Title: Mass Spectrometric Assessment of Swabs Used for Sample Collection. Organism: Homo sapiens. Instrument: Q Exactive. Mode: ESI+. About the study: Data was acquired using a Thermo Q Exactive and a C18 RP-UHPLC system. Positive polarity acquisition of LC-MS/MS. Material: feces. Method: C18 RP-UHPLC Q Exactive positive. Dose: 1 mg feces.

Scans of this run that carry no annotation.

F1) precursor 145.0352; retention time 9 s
| 56.9653 | 333 |,
| 84.9598 | 10000 |,
| 97.0076 | 350 |,
| 102.9703 | 2642 |,
| 120.9809 | 1438 |,
| 121.9662 | 556 |,
| 122.0193 | 4521 |

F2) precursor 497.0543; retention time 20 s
| 172.9527 | 1069 |,
| 196.9523 | 1736 |,
| 214.9631 | 5840 |,
| 226.9633 | 1295 |,
| 232.9741 | 741 |,
| 244.9739 | 1847 |,
| 256.9721 | 637 |,
| 274.9785 | 596 |,
| 316.9900 | 10000 |,
| 334.9959 | 6162 |

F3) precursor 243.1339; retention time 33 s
| 70.0654 | 5557 |,
| 84.0445 | 7651 |,
| 86.0965 | 9990 |,
| 112.0870 | 2744 |,
| 129.0658 | 3127 |,
| 132.1020 | 4924 |,
| 155.0927 | 6396 |,
| 197.1285 | 10000 |,
| 225.1604 | 2549 |,
| 243.1313 | 5239 |

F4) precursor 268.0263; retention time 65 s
| 140.9994 | 315 |,
| 227.0000 | 857 |,
| 245.0106 | 10000 |,
| 246.0135 | 655 |,
| 263.0215 | 1158 |,
| 268.0256 | 454 |

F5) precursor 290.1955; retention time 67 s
| 84.9598 | 433 |,
| 88.0757 | 745 |,
| 109.0646 | 753 |,
| 139.0386 | 366 |,
| 151.0753 | 1361 |,
| 192.9106 | 418 |,
| 209.1176 | 426 |,
| 237.1129 | 400 |,
| 248.9005 | 390 |,
| 259.1151 | 10000 |

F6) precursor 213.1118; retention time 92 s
| 93.0699 | 3738 |,
| 95.0855 | 4250 |,
| 107.0855 | 3423 |,
| 109.0650 | 3088 |,
| 135.0804 | 6636 |,
| 149.0960 | 3113 |,
| 153.0911 | 10000 |,
| 167.0703 | 3176 |,
| 195.1015 | 4019 |,
| 213.1096 | 6250 |

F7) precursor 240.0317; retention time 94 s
| 89.0597 | 903 |,
| 90.9479 | 492 |,
| 181.0491 | 947 |,
| 199.0054 | 3108 |,
| 199.0276 | 1161 |,
| 215.0004 | 486 |,
| 217.0160 | 10000 |,
| 217.0383 | 3489 |,
| 235.0264 | 1163 |,
| 235.0488 | 897 |

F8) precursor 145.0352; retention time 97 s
| 56.9652 | 565 |,
| 84.9598 | 10000 |,
| 85.0285 | 382 |,
| 97.0076 | 491 |,
| 99.0441 | 520 |,
| 102.9703 | 2568 |,
| 120.9809 | 1458 |,
| 121.9662 | 557 |,
| 122.0192 | 6206 |

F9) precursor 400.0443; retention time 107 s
| 140.0680 | 3120 |,
| 234.9903 | 4619 |,
| 240.0077 | 6147 |,
| 241.9874 | 2817 |,
| 282.9896 | 3694 |,
| 298.0128 | 10000 |,
| 311.0202 | 3442 |,
| 312.0279 | 6772 |,
| 385.0213 | 5527 |,
| 400.0453 | 3523 |

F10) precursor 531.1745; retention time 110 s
| 137.0591 | 567 |,
| 167.0704 | 755 |,
| 185.0489 | 1680 |,
| 203.0590 | 10000 |,
| 219.0171 | 521 |,
| 221.0696 | 5312 |,
| 237.0273 | 825 |,
| 301.0567 | 567 |,
| 313.0598 | 496 |,
| 531.1746 | 3279 |

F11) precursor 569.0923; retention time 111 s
| 151.0389 | 1394 |,
| 185.0810 | 1384 |,
| 223.0938 | 10000 |,
| 241.9862 | 989 |,
| 257.0115 | 725 |,
| 311.0223 | 1425 |,
| 392.0183 | 3345 |,
| 401.0532 | 1010 |,
| 416.4766 | 667 |,
| 535.2917 | 699 |

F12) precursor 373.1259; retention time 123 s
| 70.0655 | 564 |,
| 72.0811 | 755 |,
| 84.0814 | 571 |,
| 86.0965 | 724 |,
| 87.0443 | 603 |,
| 151.0388 | 650 |,
| 176.1236 | 516 |,
| 241.2103 | 557 |,
| 354.2160 | 642 |,
| 373.1263 | 10000 |
